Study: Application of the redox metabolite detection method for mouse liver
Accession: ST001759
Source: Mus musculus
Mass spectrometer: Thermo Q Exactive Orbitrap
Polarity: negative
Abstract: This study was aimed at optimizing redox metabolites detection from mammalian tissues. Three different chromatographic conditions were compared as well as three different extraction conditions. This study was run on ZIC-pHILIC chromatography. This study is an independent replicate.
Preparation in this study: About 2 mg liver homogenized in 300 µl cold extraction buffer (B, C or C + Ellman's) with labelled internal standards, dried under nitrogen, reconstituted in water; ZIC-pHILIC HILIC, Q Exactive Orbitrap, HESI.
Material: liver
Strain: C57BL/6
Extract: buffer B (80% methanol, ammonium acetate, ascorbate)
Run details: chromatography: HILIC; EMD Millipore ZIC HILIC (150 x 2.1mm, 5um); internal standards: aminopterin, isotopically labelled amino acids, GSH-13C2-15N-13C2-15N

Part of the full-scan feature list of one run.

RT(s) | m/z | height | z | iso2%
109 | 82.059 | 2.0e4 | - | -
109 | 167.038 | 2.0e4 | - | -
109 | 211.134 | 2.0e4 | - | -
109 | 464.992 | 1.9e4 | - | -
109 | 295.264 | 1.8e4 | - | -
109 | 84.836 | 1.8e4 | - | -
110 | 537.508 | 2.5e4 | - | -
110 | 661.507 | 1.8e4 | - | -
110 | 223.028 | 1.3e5 | - | -
110 | 329.249 | 1.0e5 | 1 | -
110 | 768.552 | 9.9e4 | 1 | -
110 | 305.249 | 9.6e4 | - | -
110 | 309.174 | 9.2e4 | 1 | -
110 | 760.496 | 8.0e4 | - | -
110 | 864.545 | 6.7e4 | 1 | -
110 | 96.287 | 4.7e4 | - | -
110 | 695.469 | 4.5e4 | - | -
110 | 712.496 | 4.3e4 | - | -
110 | 721.484 | 4.3e4 | - | -
110 | 153.992 | 4.2e4 | - | -
110 | 96.286 | 3.4e4 | - | -
110 | 115.004 | 2.6e4 | - | -
110 | 394.966 | 2.5e4 | - | -
110 | 347.187 | 2.4e4 | - | -
110 | 125.061 | 2.3e4 | - | -
110 | 267.144 | 2.3e4 | - | -
110 | 507.273 | 2.3e4 | - | -
110 | 85.173 | 2.2e4 | - | -
110 | 93.731 | 2.1e4 | - | -
111 | 697.485 | 9.6e4 | - | -
111 | 357.280 | 2.0e4 | - | -
111 | 321.175 | 1.9e4 | - | -
112 | 848.603 | 1.2e5 | - | -
112 | 671.468 | 1.2e5 | 1 | -
112 | 309.280 | 9.5e4 | 1 | -
112 | 794.560 | 8.9e4 | - | -
112 | 313.079 | 7.3e4 | 1 | -
112 | 536.505 | 6.0e4 | - | -
112 | 353.201 | 5.9e4 | - | -
112 | 283.256 | 5.6e4 | - | -
112 | 297.244 | 4.4e4 | - | -
112 | 93.621 | 4.4e4 | - | -
112 | 220.147 | 3.8e4 | - | -
112 | 93.619 | 3.5e4 | - | -
112 | 331.265 | 2.9e4 | - | -
112 | 722.517 | 2.9e4 | - | -
112 | 635.491 | 2.6e4 | - | -
112 | 96.399 | 2.5e4 | - | -
112 | 337.311 | 2.2e4 | - | -
112 | 619.589 | 1.9e4 | - | -
112 | 373.046 | 1.8e4 | - | -
113 | 90.954 | 8.9e4 | - | -
113 | 307.264 | 6.2e4 | 1 | -
113 | 890.559 | 4.3e4 | 1 | -
113 | 91.065 | 4.0e4 | - | -
113 | 555.274 | 4.0e4 | 1 | -
113 | 298.157 | 3.8e4 | - | -
113 | 91.064 | 3.0e4 | - | -
113 | 730.482 | 2.9e4 | - | -
113 | 295.228 | 2.7e4 | - | -
113 | 248.080 | 2.6e4 | - | -
113 | 327.191 | 2.5e4 | - | -
113 | 509.289 | 2.2e4 | - | -
113 | 281.265 | 2.2e4 | - | -
113 | 644.602 | 2.0e4 | - | -
113 | 232.925 | 1.9e4 | - | -
113 | 94.068 | 1.8e4 | - | -
113 | 419.257 | 1.8e4 | - | -
113 | 402.233 | 1.8e4 | - | -
115 | 872.605 | 1.2e5 | 1 | -
115 | 715.515 | 1.1e5 | 1 | -
115 | 698.489 | 7.2e4 | - | -
115 | 90.952 | 7.1e4 | - | -
115 | 699.501 | 6.5e4 | 1 | -
115 | 377.198 | 3.8e4 | - | -
115 | 618.586 | 3.7e4 | - | -
115 | 696.473 | 3.5e4 | - | -
115 | 298.979 | 3.3e4 | - | -
115 | 251.202 | 3.3e4 | - | -
115 | 758.575 | 3.3e4 | - | -
115 | 91.178 | 2.9e4 | - | -
115 | 722.489 | 2.9e4 | - | -
115 | 251.096 | 2.4e4 | - | -
115 | 415.249 | 2.2e4 | - | -
115 | 363.182 | 2.2e4 | - | -
115 | 293.143 | 2.0e4 | - | -
115 | 688.496 | 2.0e4 | - | -
115 | 390.240 | 1.8e4 | - | -
115 | 454.318 | 1.8e4 | - | -
116 | 253.181 | 4.2e4 | - | -
116 | 646.617 | 3.4e4 | - | -
116 | 725.515 | 2.7e4 | - | -
116 | 306.252 | 2.5e4 | - | -
116 | 116.080 | 2.5e4 | - | -
116 | 213.015 | 2.5e4 | - | -
116 | 381.232 | 2.3e4 | - | -
117 | 393.192 | 2.1e4 | - | -
118 | 373.260 | 1.3e5 | 1 | -
118 | 673.485 | 6.1e4 | - | -
118 | 375.276 | 4.1e4 | - | -
118 | 236.096 | 2.8e4 | - | -
118 | 297.280 | 2.6e4 | - | -
118 | 223.170 | 2.5e4 | - | -
118 | 321.211 | 2.2e4 | - | -
118 | 291.160 | 1.8e4 | - | -
119 | 377.071 | 9.4e4 | 1 | -
119 | 265.157 | 7.1e4 | - | -
119 | 568.269 | 3.1e4 | 1 | -
119 | 271.228 | 2.1e4 | - | -
119 | 763.566 | 8.3e4 | 1 | -
119 | 756.560 | 5.9e4 | 1 | -
119 | 525.282 | 5.0e4 | - | -
119 | 743.545 | 4.3e4 | - | -
119 | 795.563 | 4.3e4 | - | -
119 | 739.944 | 3.4e4 | 2 | -
119 | 197.155 | 3.3e4 | - | -
119 | 269.212 | 3.2e4 | - | -
119 | 298.047 | 3.0e4 | - | -
119 | 182.989 | 2.9e4 | - | -
119 | 115.004 | 2.7e4 | - | -
119 | 359.244 | 2.7e4 | - | -
119 | 166.023 | 2.5e4 | - | -
119 | 83.014 | 2.4e4 | - | -
119 | 240.059 | 2.3e4 | - | -
119 | 180.989 | 2.3e4 | - | -
119 | 95.986 | 2.2e4 | - | -
119 | 92.025 | 2.2e4 | - | -
119 | 235.134 | 2.1e4 | - | -
119 | 280.059 | 2.0e4 | - | -
119 | 237.186 | 2.0e4 | - | -
119 | 96.009 | 2.0e4 | - | -
119 | 280.207 | 1.9e4 | - | -
119 | 213.150 | 1.8e4 | - | -
119 | 93.732 | 1.8e4 | - | -
119 | 267.160 | 1.8e4 | - | -
120 | 499.308 | 3.3e4 | 1 | -
120 | 544.268 | 3.1e4 | - | -
121 | 496.274 | 8.6e4 | 1 | -
121 | 524.299 | 5.6e4 | - | -
121 | 100.040 | 3.6e4 | - | -
121 | 330.135 | 3.3e4 | - | -
121 | 726.514 | 3.2e4 | - | -
121 | 674.489 | 3.0e4 | - | -
121 | 211.134 | 2.7e4 | - | -
121 | 241.057 | 2.5e4 | - | -
121 | 343.250 | 2.3e4 | - | -
121 | 269.139 | 2.2e4 | - | -
121 | 612.391 | 2.1e4 | - | -
121 | 634.374 | 2.0e4 | - | -
121 | 387.240 | 2.0e4 | - | -
122 | 394.965 | 1.3e5 | - | -
122 | 240.161 | 3.9e4 | - | -
122 | 269.176 | 3.5e4 | - | -
122 | 597.305 | 2.3e4 | - | -
122 | 331.192 | 2.0e4 | - | -
122 | 197.119 | 6.5e4 | - | -
122 | 371.245 | 3.8e4 | - | -
122 | 595.290 | 3.6e4 | 1 | -
122 | 107.050 | 3.3e4 | - | -
122 | 227.129 | 2.6e4 | - | -
122 | 127.040 | 2.6e4 | - | -
122 | 253.145 | 2.4e4 | - | -
122 | 201.113 | 2.4e4 | - | -
122 | 239.165 | 2.3e4 | - | -
122 | 241.181 | 2.0e4 | - | -
122 | 149.061 | 1.9e4 | - | -
122 | 437.241 | 1.8e4 | - | -
122 | 455.319 | 1.8e4 | - | -
122 | 481.236 | 1.8e4 | - | -
123 | 628.328 | 9.1e4 | 1 | 13
123 | 371.208 | 8.6e4 | 1 | -
124 | 571.290 | 5.2e4 | 1 | -
124 | 463.283 | 3.6e4 | - | -
124 | 183.139 | 3.3e4 | - | -
124 | 221.155 | 3.2e4 | - | -
124 | 167.108 | 3.0e4 | - | -
124 | 93.018 | 2.6e4 | - | -
124 | 109.041 | 2.5e4 | - | -
124 | 225.150 | 2.4e4 | - | -
124 | 631.351 | 2.2e4 | - | -
124 | 522.356 | 1.9e4 | - | -
124 | 257.030 | 1.9e4 | - | -
124 | 273.025 | 1.8e4 | - | -
125 | 226.145 | 2.8e4 | - | -
125 | 501.322 | 8.5e4 | 1 | -
125 | 169.124 | 6.5e4 | - | -
125 | 476.279 | 6.0e4 | 1 | -
125 | 479.298 | 5.7e4 | - | -
125 | 726.936 | 4.6e4 | - | -
125 | 131.071 | 2.7e4 | - | -
125 | 459.252 | 2.4e4 | - | -
125 | 97.030 | 2.4e4 | - | -
125 | 601.328 | 2.2e4 | - | -
125 | 221.182 | 2.0e4 | - | -
126 | 513.272 | 8.6e4 | - | -
126 | 316.042 | 8.5e4 | - | -
126 | 606.342 | 4.3e4 | 1 | -
126 | 318.039 | 2.6e4 | - | -
126 | 570.343 | 2.0e4 | - | -
127 | 149.010 | 4.4e4 | - | -
127 | 125.024 | 3.7e4 | - | -
127 | 243.103 | 3.1e4 | - | -
127 | 243.015 | 2.8e4 | - | -
128 | 433.237 | 1.0e5 | 1 | -
128 | 583.346 | 9.9e4 | - | -
128 | 114.936 | 5.3e4 | - | -
128 | 394.966 | 4.9e4 | - | -
128 | 313.057 | 4.7e4 | - | -
128 | 431.218 | 3.1e4 | - | -
128 | 450.263 | 3.0e4 | - | -
128 | 125.097 | 2.6e4 | - | -
128 | 716.524 | 2.5e4 | - | -
128 | 180.989 | 2.3e4 | - | -
128 | 237.150 | 2.3e4 | - | -
128 | 578.310 | 2.3e4 | - | -
128 | 163.077 | 2.2e4 | - | -
128 | 468.250 | 2.1e4 | - | -
128 | 500.296 | 2.1e4 | - | -
128 | 555.315 | 2.1e4 | - | -
129 | 457.236 | 3.5e4 | - | -
130 | 294.180 | 5.7e4 | - | -
130 | 285.025 | 5.2e4 | - | -
130 | 494.326 | 5.2e4 | - | -
130 | 780.559 | 2.8e4 | - | -
130 | 159.066 | 2.6e4 | - | -
130 | 167.038 | 2.5e4 | - | -
130 | 309.054 | 2.5e4 | - | -
130 | 407.221 | 2.1e4 | - | -
130 | 233.191 | 2.0e4 | - | -
131 | 412.118 | 1.3e5 | - | -
131 | 554.312 | 5.2e4 | - | -
131 | 471.312 | 3.3e4 | - | -
131 | 144.111 | 8.7e4 | - | -
131 | 414.114 | 4.5e4 | - | -
131 | 173.082 | 3.1e4 | - | -
131 | 93.019 | 3.1e4 | - | -
131 | 154.948 | 2.4e4 | - | -
131 | 315.036 | 2.2e4 | - | -
131 | 236.079 | 2.0e4 | - | -
133 | 200.129 | 7.6e4 | - | -
133 | 270.062 | 5.0e4 | - | -
133 | 239.048 | 3.8e4 | - | -
133 | 873.676 | 3.6e4 | - | -
133 | 413.121 | 3.3e4 | - | -
133 | 235.134 | 3.0e4 | - | -
133 | 236.105 | 2.6e4 | - | -
133 | 221.119 | 2.6e4 | - | -
133 | 173.118 | 2.0e4 | - | -
133 | 238.036 | 1.9e4 | - | -
134 | 361.203 | 5.6e4 | 1 | -
134 | 187.098 | 4.2e4 | - | -
134 | 297.171 | 3.2e4 | - | -
134 | 127.040 | 3.0e4 | - | -
134 | 137.941 | 2.9e4 | - | -
134 | 123.056 | 2.6e4 | - | -
134 | 233.076 | 2.2e4 | - | -
134 | 239.129 | 2.0e4 | - | -
136 | 347.062 | 5.8e4 | - | -
136 | 487.307 | 5.3e4 | 1 | -
136 | 394.965 | 4.2e4 | - | -
136 | 232.925 | 3.7e4 | - | -
136 | 431.230 | 3.3e4 | - | -
136 | 847.661 | 2.9e4 | - | -
136 | 201.113 | 2.7e4 | - | -
136 | 277.156 | 2.3e4 | - | -
136 | 726.938 | 2.3e4 | - | -
136 | 136.975 | 2.2e4 | - | -
136 | 229.108 | 1.9e4 | - | -
136 | 345.208 | 1.9e4 | - | -
136 | 236.125 | 1.9e4 | - | -
136 | 133.066 | 1.8e4 | - | -
137 | 207.058 | 9.7e4 | - | -
137 | 186.114 | 9.0e4 | - | -
137 | 187.007 | 5.4e4 | - | -
137 | 259.046 | 4.5e4 | - | -
137 | 209.056 | 3.7e4 | - | -
137 | 199.134 | 2.4e4 | - | -
137 | 162.093 | 2.3e4 | - | -
137 | 320.151 | 1.8e4 | - | -
139 | 849.609 | 4.0e4 | - | -
139 | 141.019 | 4.0e4 | - | -
139 | 151.077 | 3.3e4 | - | -
139 | 93.019 | 3.1e4 | - | -
139 | 163.077 | 2.4e4 | - | -
139 | 256.156 | 2.1e4 | - | -
139 | 298.979 | 1.9e4 | - | -
140 | 249.070 | 1.9e4 | - | -
140 | 249.171 | 1.9e4 | - | -
140 | 213.113 | 5.0e4 | - | -
140 | 473.328 | 4.0e4 | 1 | -
140 | 159.103 | 3.6e4 | - | -
140 | 262.057 | 2.8e4 | - | -
140 | 130.096 | 2.4e4 | - | -
140 | 92.025 | 2.4e4 | - | -
140 | 225.008 | 2.3e4 | - | -
140 | 381.374 | 2.0e4 | - | -
140 | 226.181 | 1.9e4 | - | -
141 | 228.052 | 8.0e4 | - | -
141 | 243.171 | 2.8e4 | - | -
142 | 229.036 | 5.0e4 | - | -
142 | 158.046 | 3.0e4 | - | -
142 | 268.155 | 2.6e4 | - | -
142 | 83.014 | 2.5e4 | - | -
142 | 257.176 | 2.4e4 | - | -
142 | 292.192 | 2.2e4 | - | -
142 | 211.098 | 2.1e4 | - | -
143 | 216.051 | 1.1e5 | - | -
143 | 207.012 | 9.0e4 | - | -
143 | 156.030 | 7.0e4 | - | -
143 | 185.028 | 6.8e4 | - | -
143 | 202.036 | 5.9e4 | - | -
143 | 212.020 | 5.8e4 | - | -
143 | 114.936 | 5.5e4 | - | -
143 | 214.036 | 5.5e4 | - | -
143 | 216.124 | 5.5e4 | - | -
143 | 145.077 | 5.4e4 | - | -
143 | 182.010 | 3.8e4 | - | -
143 | 103.040 | 2.5e4 | - | -
143 | 168.030 | 2.4e4 | - | -
143 | 109.041 | 2.3e4 | - | -
143 | 123.009 | 2.3e4 | - | -
143 | 253.145 | 2.2e4 | - | -
143 | 86.025 | 1.9e4 | - | -
143 | 874.680 | 1.8e4 | - | -
143 | 327.190 | 1.8e4 | - | -
144 | 251.086 | 4.1e4 | - | -
145 | 182.989 | 4.3e4 | - | -
145 | 207.139 | 3.4e4 | - | -
145 | 184.025 | 3.2e4 | - | -
145 | 179.056 | 3.1e4 | - | -
145 | 228.124 | 2.9e4 | - | -
145 | 154.015 | 2.6e4 | - | -
145 | 383.084 | 2.3e4 | - | -
145 | 275.169 | 2.1e4 | - | -
145 | 391.604 | 2.1e4 | - | -
145 | 139.077 | 2.1e4 | - | -
145 | 333.032 | 1.9e4 | - | -
146 | 365.234 | 3.3e4 | - | -
146 | 226.036 | 2.6e4 | - | -
146 | 329.668 | 2.0e4 | - | -
146 | 187.025 | 6.7e4 | - | -
146 | 514.673 | 5.2e4 | 2 | -
146 | 333.047 | 5.2e4 | 1 | -
146 | 303.036 | 4.6e4 | - | -
146 | 500.658 | 3.4e4 | 2 | -
146 | 513.665 | 3.1e4 | - | -
146 | 125.097 | 2.7e4 | - | -
146 | 473.145 | 2.5e4 | - | -
146 | 313.120 | 2.3e4 | - | -
146 | 342.568 | 2.1e4 | - | -
146 | 242.140 | 2.1e4 | - | -
146 | 525.663 | 1.8e4 | - | -
147 | 309.102 | 1.3e5 | 1 | -
147 | 407.281 | 4.0e4 | 1 | -
147 | 241.145 | 3.7e4 | - | -
147 | 234.697 | 2.6e4 | - | -
148 | 236.093 | 1.2e5 | - | -
148 | 241.035 | 9.7e4 | - | -
148 | 293.052 | 7.0e4 | - | -
148 | 149.061 | 6.4e4 | - | -
148 | 170.082 | 6.3e4 | - | -
148 | 229.156 | 5.6e4 | - | -
148 | 193.036 | 5.2e4 | - | -
148 | 238.128 | 5.0e4 | - | -
148 | 182.046 | 5.0e4 | - | -
148 | 264.043 | 4.1e4 | - | -
148 | 180.034 | 4.1e4 | - | -
148 | 145.014 | 3.6e4 | - | -
148 | 297.111 | 3.2e4 | - | -
148 | 315.023 | 3.1e4 | - | -
148 | 223.134 | 2.8e4 | - | -
148 | 179.065 | 2.6e4 | - | -
148 | 273.025 | 2.6e4 | - | -
148 | 287.041 | 2.3e4 | - | -
148 | 322.779 | 2.1e4 | - | -
148 | 485.634 | 2.1e4 | - | -
148 | 156.941 | 2.0e4 | - | -
148 | 261.124 | 1.9e4 | - | -
148 | 382.551 | 1.8e4 | - | -
149 | 394.965 | 9.5e4 | 1 | -
149 | 377.589 | 3.8e4 | - | -
149 | 149.995 | 3.1e4 | - | -
149 | 116.035 | 2.2e4 | - | -
151 | 199.098 | 3.2e4 | - | -
152 | 137.025 | 3.6e4 | - | -
152 | 167.038 | 3.2e4 | - | -
152 | 92.025 | 2.4e4 | - | -
152 | 130.051 | 2.3e4 | - | -
152 | 199.134 | 2.2e4 | - | -
154 | 277.129 | 1.1e5 | - | -
154 | 160.950 | 2.6e4 | - | -
154 | 179.056 | 2.4e4 | - | -
154 | 156.942 | 2.1e4 | - | -
154 | 293.143 | 2.0e4 | - | -
155 | 222.027 | 6.5e4 | - | -
155 | 93.019 | 3.6e4 | - | -
155 | 194.906 | 2.8e4 | - | -
155 | 86.025 | 2.6e4 | - | -
155 | 165.997 | 2.2e4 | - | -
155 | 291.160 | 1.9e4 | - | -
